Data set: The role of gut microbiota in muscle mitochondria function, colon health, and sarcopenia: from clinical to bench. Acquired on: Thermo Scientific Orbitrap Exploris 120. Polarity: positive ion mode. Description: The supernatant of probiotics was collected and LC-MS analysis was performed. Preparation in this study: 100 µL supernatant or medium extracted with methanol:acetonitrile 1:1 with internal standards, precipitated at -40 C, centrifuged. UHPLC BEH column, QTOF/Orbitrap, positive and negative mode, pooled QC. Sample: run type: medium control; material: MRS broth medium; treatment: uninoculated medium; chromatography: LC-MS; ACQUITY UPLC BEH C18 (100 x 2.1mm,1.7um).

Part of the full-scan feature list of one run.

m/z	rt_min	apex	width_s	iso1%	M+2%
828.4	3.87	1.2e6	3	-	-
431.2	3.87	1.0e6	4	-	-
240.1	3.87	6.9e5	3	-	-
482.3	3.87	6.7e5	5	-	-
659.3	3.87	6.6e5	4	-	-
608.3	3.87	6.1e5	4	34	-
418.2	3.87	5.8e5	5	-	-
226.2	3.87	5.8e5	5	-	-
295.1	3.88	3.7e6	5	-	-
257.1	3.88	3.3e6	3	-	-
471.3	3.88	2.3e6	4	-	-
586.3	3.88	1.8e6	3	28	-
446.2	3.88	1.7e6	5	-	-
388.2	3.88	1.4e6	5	-	-
426.2	3.88	1.3e6	4	19	-
585.3	3.88	1.1e6	3	-	-
285.1	3.88	1.0e6	3	-	-
631.3	3.88	6.9e5	11	-	-
678.3	3.88	5.4e5	3	-	-
365.1	3.89	5.1e6	3	38	-
201.1	3.89	4.0e6	3	12	-
484.2	3.89	2.7e6	3	-	-
553.8	3.89	2.3e6	5	26	-
396.2	3.89	1.5e6	6	-	-
549.1	3.89	1.3e6	3	57	-
554.3	3.89	1.3e6	4	-	-
395.2	3.89	1.2e6	5	-	-
835.4	3.89	9.3e5	3	46	-
501.2	3.89	8.6e5	4	-	-
306.1	3.89	6.9e5	3	-	-
309.1	3.89	6.6e5	3	-	-
511.2	3.89	5.9e5	12	-	-
707.3	3.89	5.9e5	5	-	-
596.3	3.89	5.4e5	3	49	-
205.1	3.89	5.4e5	4	-	-
88.0	3.90	5.1e6	3	-	-
249.1	3.90	4.5e6	3	-	-
360.1	3.90	2.7e6	3	-	-
390.2	3.90	2.7e6	3	-	-
476.2	3.90	2.4e6	3	-	-
116.0	3.90	2.3e6	3	-	-
800.4	3.90	2.0e6	3	46	-
393.1	3.90	1.9e6	3	-	-
74.0	3.90	1.4e6	3	-	-
507.3	3.90	1.3e6	5	22	-
628.3	3.90	9.7e5	5	-	-
325.1	3.90	9.6e5	4	-	-
225.1	3.90	6.8e5	7	-	-
715.9	3.90	6.7e5	5	-	-
412.1	3.90	6.6e5	3	-	-
445.3	3.90	6.4e5	4	-	-
324.1	3.90	6.1e5	9	-	-
320.1	3.92	6.4e6	3	13	-
342.1	3.92	5.7e6	8	-	-
220.1	3.92	3.4e6	7	-	-
383.2	3.92	2.4e6	5	-	-
720.4	3.92	9.9e5	8	-	-
854.4	3.92	9.8e5	3	-	-
653.3	3.92	9.4e5	3	-	-
798.4	3.92	9.2e5	8	-	-
715.4	3.92	9.0e5	3	-	-
919.5	3.92	8.1e5	4	57	-
520.2	3.92	7.5e5	4	34	-
853.9	3.92	7.0e5	3	49	-
462.2	3.92	6.7e5	3	-	-
706.9	3.92	6.5e5	4	-	-
333.2	3.93	3.3e6	3	17	-
629.3	3.93	3.1e6	5	-	-
631.8	3.93	1.9e6	3	22	-
642.8	3.93	1.8e6	3	-	-
384.1	3.93	1.5e6	3	-	-
651.3	3.93	1.4e6	4	-	-
643.3	3.93	1.2e6	3	-	-
612.1	3.93	1.0e6	3	61	-
632.3	3.93	9.3e5	3	-	-
819.4	3.93	7.9e5	4	38	-
400.7	3.93	6.8e5	3	-	-
717.9	3.93	6.7e5	3	33	-
430.2	3.93	6.4e5	4	-	-
677.3	3.93	5.9e5	7	-	-
374.2	3.94	2.2e6	4	-	-
417.2	3.94	1.7e6	5	20	-
602.3	3.94	1.7e6	3	21	-
231.1	3.94	9.1e5	3	-	-
378.1	3.94	8.2e5	3	-	-
881.4	3.94	7.1e5	3	31	25
732.3	3.94	6.5e5	5	-	-
744.3	3.94	6.4e5	3	-	-
690.3	3.94	6.3e5	7	-	-
892.4	3.94	5.7e5	3	-	-
218.1	3.95	6.7e6	3	-	-
348.1	3.95	6.3e6	4	10	-
276.2	3.95	6.0e6	3	-	-
589.1	3.95	1.9e6	3	43	-
180.1	3.95	1.8e6	5	-	-
472.3	3.95	1.5e6	6	26	-
573.3	3.95	9.9e5	3	54	-
535.2	3.95	8.0e5	3	-	-
731.9	3.95	6.9e5	4	46	-
742.8	3.95	6.8e5	4	36	-
767.9	3.95	6.0e5	3	-	-
775.9	3.95	5.7e5	4	39	-
743.3	3.95	5.5e5	4	-	-
303.1	3.96	7.6e6	4	11	-
660.8	3.96	1.8e6	3	21	-
542.3	3.96	1.8e6	3	23	-
456.2	3.96	1.8e6	3	-	-
635.3	3.96	1.4e6	6	31	-
652.3	3.96	1.4e6	2	-	-
686.3	3.96	1.1e6	3	-	-
671.3	3.96	9.6e5	3	-	-
660.3	3.96	9.5e5	3	-	-
652.8	3.96	8.0e5	3	-	-
671.8	3.96	7.7e5	3	-	-
568.8	3.96	7.6e5	3	-	-
564.2	3.96	7.4e5	3	-	-
708.3	3.96	7.1e5	3	-	-
589.3	3.96	6.7e5	4	-	-
232.1	3.96	6.5e5	3	-	-
740.9	3.96	6.4e5	5	-	-
569.3	3.96	6.0e5	5	-	-
652.1	3.96	5.5e5	7	-	-
776.4	3.96	5.4e5	3	-	-
186.1	3.97	7.7e6	4	14	-
440.2	3.97	3.6e6	3	19	-
551.3	3.97	1.9e6	5	-	-
767.4	3.97	1.1e6	6	-	-
786.3	3.97	7.5e5	4	37	-
315.2	3.97	5.7e5	5	-	-
169.1	3.97	5.5e5	5	-	-
285.1	3.98	1.6e6	3	-	-
639.3	3.98	1.6e6	4	35	15
360.7	3.98	1.5e6	3	-	-
661.3	3.98	1.1e6	5	37	-
709.4	3.98	1.0e6	3	-	-
347.2	3.98	1.0e6	3	-	-
646.3	3.98	6.5e5	3	-	-
487.3	3.98	6.3e5	5	-	-
461.2	3.98	5.9e5	3	-	-
670.3	3.98	5.6e5	5	-	-
582.3	3.99	6.9e6	3	29	-
343.2	3.99	5.8e6	3	13	-
227.1	3.99	2.0e6	3	-	-
235.1	3.99	1.9e6	3	-	-
723.4	3.99	1.9e6	3	-	-
248.1	3.99	1.8e6	4	-	-
729.3	3.99	1.5e6	4	-	-
725.8	3.99	1.3e6	3	39	-
723.9	3.99	1.3e6	4	-	-
479.3	3.99	1.2e6	8	-	-
714.9	3.99	1.1e6	4	-	-
413.2	3.99	1.1e6	4	-	-
715.4	3.99	9.9e5	3	-	-
726.3	3.99	8.6e5	5	-	-
861.9	3.99	7.7e5	4	44	-
684.3	3.99	6.7e5	3	47	-
853.4	3.99	5.9e5	3	-	-
352.1	3.99	5.4e5	3	-	-
609.8	3.99	5.3e5	5	-	-
408.2	4.00	7.0e6	8	-	-
274.2	4.00	1.6e6	5	-	-
868.4	4.00	1.3e6	3	53	12
935.5	4.00	1.3e6	4	55	16
599.3	4.00	1.2e6	5	-	-
398.2	4.00	9.2e5	4	-	-
957.4	4.00	8.2e5	3	41	-
862.4	4.00	6.0e5	4	-	-
272.1	4.02	5.4e6	3	-	-
544.8	4.02	4.5e6	4	21	-
545.3	4.02	2.8e6	4	-	-
442.2	4.02	1.7e6	4	22	-
335.2	4.02	1.4e6	3	32	-
325.0	4.02	1.3e6	3	-	-
501.2	4.02	9.6e5	3	-	-
768.4	4.02	8.9e5	7	50	-
669.4	4.02	8.8e5	3	-	-
397.3	4.02	8.3e5	4	-	-
241.1	4.02	8.1e5	5	-	-
335.7	4.02	6.0e5	3	-	-
491.2	4.02	5.9e5	3	-	-
486.2	4.02	5.6e5	3	-	-
389.2	4.03	7.0e6	3	20	-
556.3	4.03	6.7e6	3	26	-
612.3	4.03	3.0e6	4	27	-
897.4	4.03	2.8e6	4	52	-
897.9	4.03	2.6e6	4	23	-
527.3	4.03	2.6e6	4	-	-
292.1	4.03	2.5e6	4	12	-
888.9	4.03	1.6e6	4	56	-
889.4	4.03	1.5e6	4	-	-
899.9	4.03	1.4e6	4	52	-
531.2	4.03	1.3e6	3	-	-
736.4	4.03	1.3e6	4	39	13
699.9	4.03	1.3e6	4	14	-
900.4	4.03	1.3e6	3	53	-
221.1	4.03	1.0e6	3	-	-
329.2	4.03	9.2e5	4	-	-
588.3	4.03	7.8e5	3	-	-
768.9	4.03	7.6e5	4	-	-
626.3	4.03	6.7e5	3	-	-
346.2	4.03	6.5e5	3	-	-
447.2	4.03	6.4e5	3	-	-
800.9	4.03	5.7e5	3	-	-
610.3	4.04	6.8e6	4	34	-
628.3	4.04	4.6e6	3	31	-
317.1	4.04	3.7e6	4	-	-
434.2	4.04	2.2e6	3	20	-
647.4	4.04	2.1e6	6	-	-
590.3	4.04	1.9e6	3	-	-
502.2	4.04	1.5e6	7	-	-
699.4	4.04	1.5e6	5	55	-
301.1	4.04	1.2e6	5	-	-
691.3	4.04	1.0e6	3	-	-
376.2	4.04	9.3e5	5	-	-
792.4	4.04	8.0e5	5	-	-
359.2	4.04	7.3e5	6	-	-
377.2	4.04	6.7e5	3	-	-
791.4	4.04	6.6e5	3	-	-
809.4	4.04	6.5e5	4	60	-
363.1	4.04	6.4e5	4	-	-
659.3	4.04	6.0e5	3	-	-
808.9	4.04	5.7e5	3	75	-
721.4	4.04	5.4e5	13	33	-
490.2	4.04	5.4e5	14	-	-
756.4	4.05	4.9e6	3	35	14
355.2	4.05	3.8e6	5	16	-
906.4	4.05	3.1e6	5	47	-
262.1	4.05	2.4e6	7	-	-
231.1	4.05	2.1e6	3	-	-
778.3	4.05	1.8e6	3	36	-
854.4	4.05	1.6e6	3	43	23
928.4	4.05	9.7e5	4	53	-
373.2	4.05	9.1e5	3	-	-
712.8	4.05	8.9e5	4	-	-
713.3	4.05	7.2e5	4	-	-
876.4	4.05	6.5e5	4	42	-
576.8	4.05	6.0e5	4	-	-
444.2	4.05	5.5e5	5	-	-
259.1	4.06	4.6e6	3	-	-
454.3	4.06	3.0e6	5	25	-
430.2	4.06	2.1e6	3	25	-
227.7	4.06	9.1e5	5	-	-
730.3	4.06	8.5e5	4	-	-
575.8	4.06	7.6e5	3	-	-
813.4	4.06	7.0e5	3	-	-
581.3	4.06	5.5e5	4	-	-
370.7	4.07	6.9e6	3	9	-
230.1	4.07	6.3e6	3	-	-
740.4	4.07	4.8e6	3	32	10
837.5	4.07	4.0e6	3	40	9
419.7	4.07	3.9e6	3	-	-
213.1	4.07	3.2e6	5	-	-
446.2	4.07	2.7e6	3	-	-
371.2	4.07	2.6e6	3	-	-
273.1	4.07	2.3e6	5	-	-
783.4	4.07	2.0e6	3	42	12
227.1	4.07	1.7e6	3	-	-
634.3	4.07	1.4e6	3	-	-
575.3	4.07	1.4e6	3	48	-
687.4	4.07	1.4e6	3	38	-
187.1	4.07	1.3e6	3	-	-
681.3	4.07	1.0e6	4	37	-
403.2	4.07	9.3e5	7	-	-
414.2	4.07	9.1e5	3	40	-
536.3	4.07	6.8e5	4	-	-
170.0	4.07	6.2e5	4	-	-
509.3	4.07	6.0e5	9	-	-
755.4	4.07	5.9e5	4	-	-
427.7	4.07	5.9e5	4	-	-
672.8	4.07	5.8e5	3	-	-
703.3	4.07	5.8e5	3	50	-
528.3	4.08	7.7e6	2	26	-
436.2	4.08	5.6e6	5	19	-
653.4	4.08	4.2e6	3	33	17
248.2	4.08	3.4e6	3	-	-
275.1	4.08	3.0e6	6	-	-
190.1	4.08	1.1e6	3	-	-
872.5	4.08	8.3e5	3	-	-
922.4	4.08	7.5e5	4	59	-
873.0	4.08	6.9e5	3	34	-
648.4	4.08	6.8e5	7	-	-
412.2	4.08	6.4e5	5	-	-
678.3	4.09	3.7e6	3	32	9
342.1	4.09	2.1e6	3	-	-
844.4	4.09	2.0e6	3	42	-
315.2	4.09	1.4e6	3	30	-
632.3	4.09	1.1e6	3	-	-
591.3	4.09	7.6e5	4	-	-
503.2	4.09	5.6e5	4	-	-
278.1	4.11	3.0e6	3	-	-
296.1	4.11	2.9e6	3	-	-
293.1	4.11	1.9e6	3	-	-
328.1	4.11	1.7e6	5	-	-
282.1	4.11	1.5e6	5	13	-
802.3	4.11	1.3e6	5	32	24
464.2	4.11	7.4e5	3	-	-
192.1	4.11	6.8e5	4	-	-
264.1	4.11	6.5e5	4	-	-
381.1	4.12	3.3e6	4	15	9
191.1	4.12	2.8e6	3	-	-
724.4	4.12	2.7e6	4	27	-
243.1	4.12	2.2e6	5	-	-
798.3	4.12	2.1e6	3	35	-
667.4	4.12	1.2e6	6	38	-
361.2	4.12	1.0e6	7	-	-
717.9	4.12	9.7e5	4	39	-
337.2	4.12	6.5e5	3	-	-
178.1	4.12	5.6e5	5	-	-
244.1	4.13	3.7e6	5	-	-
558.3	4.13	3.7e6	3	27	-
258.1	4.13	3.3e6	3	-	-
568.3	4.13	1.9e6	7	32	-
724.9	4.13	1.8e6	3	-	-
600.3	4.13	1.6e6	3	27	-
373.2	4.13	1.4e6	3	-	-
517.2	4.13	1.3e6	3	-	-
780.9	4.13	9.3e5	5	-	-
634.8	4.13	5.6e5	10	-	-
696.3	4.14	8.2e6	3	32	7
574.2	4.14	5.0e6	6	-	-
572.3	4.14	3.1e6	3	-	-
446.2	4.14	1.9e6	4	-	-
572.8	4.14	1.7e6	4	22	-
411.2	4.14	1.5e6	5	-	-
787.4	4.14	1.3e6	3	55	-
791.3	4.14	1.1e6	4	-	-
435.2	4.14	1.0e6	3	-	-
406.2	4.14	9.8e5	3	-	-
382.7	4.14	9.1e5	3	-	-
403.7	4.14	8.8e5	4	-	-
686.3	4.14	8.7e5	4	-	-
594.3	4.14	8.1e5	9	-	-
458.2	4.14	7.6e5	4	-	-
707.8	4.14	6.8e5	4	-	-
532.8	4.14	6.7e5	3	-	-
716.3	4.14	6.7e5	4	42	-
671.3	4.14	6.4e5	7	48	-
843.4	4.14	5.8e5	3	-	-
329.2	4.15	6.4e6	3	13	13
764.4	4.15	2.7e6	3	44	-
386.2	4.15	2.4e6	3	-	-
584.3	4.15	1.5e6	4	35	-
879.4	4.15	1.5e6	3	50	14
440.2	4.15	1.4e6	3	-	-
375.2	4.15	1.2e6	3	-	-
495.3	4.15	1.1e6	3	-	-
761.3	4.15	9.2e5	4	-	-
583.3	4.15	7.9e5	5	-	-
772.9	4.15	7.1e5	7	-	-
477.2	4.15	6.8e5	3	-	-
773.4	4.15	6.7e5	7	-	-
440.7	4.15	6.5e5	3	-	-
289.1	4.15	6.4e5	3	-	-
630.3	4.15	5.8e5	3	-	-
1143.6	4.15	5.6e5	3	55	-
733.8	4.15	5.5e5	3	-	-
504.2	4.15	5.4e5	3	-	-
644.3	4.16	7.9e6	3	33	-
372.2	4.16	1.6e6	3	-	-
713.4	4.16	1.3e6	4	37	20
509.3	4.16	1.2e6	4	-	-
761.8	4.16	6.9e5	4	-	-
742.3	4.16	5.5e5	3	-	-
555.2	4.16	5.3e5	5	-	-
801.4	4.17	2.0e6	3	-	-
543.2	4.17	1.5e6	3	-	-
420.2	4.17	1.2e6	3	-	-
415.2	4.17	9.7e5	3	-	-
552.2	4.17	8.5e5	4	-	-
304.1	4.17	7.5e5	5	-	-
376.2	4.17	5.9e5	5	-	-
708.4	4.17	5.5e5	7	-	-
581.8	4.18	5.6e6	3	23	-
661.3	4.18	5.6e6	3	33	12
582.3	4.18	3.4e6	3	-	-
324.1	4.18	2.5e6	5	11	-
1022.5	4.18	1.1e6	3	41	-
790.4	4.18	8.8e5	4	-	-
112.1	4.18	8.6e5	4	-	-
835.4	4.18	7.3e5	8	57	-
445.2	4.18	6.9e5	3	-	-
574.8	4.18	6.8e5	5	-	-
618.8	4.18	6.6e5	3	-	-
540.8	4.18	5.6e5	3	-	-
416.2	4.19	2.3e6	3	18	-
683.3	4.19	2.0e6	7	-	-
625.8	4.19	1.8e6	5	28	-
447.2	4.19	1.4e6	4	-	-
499.1	4.19	1.3e6	3	34	-
488.8	4.19	7.3e5	4	-	-
489.3	4.19	6.8e5	5	-	-
695.3	4.19	5.7e5	4	-	-
918.4	4.19	5.6e5	4	53	-
783.4	4.21	4.4e6	3	45	11
518.2	4.21	1.3e6	7	-	-
639.3	4.21	1.1e6	7	-	-
702.3	4.21	9.8e5	3	31	-
500.8	4.21	9.4e5	5	-	-
248.2	4.22	4.2e6	3	-	-
334.2	4.22	2.1e6	4	19	-
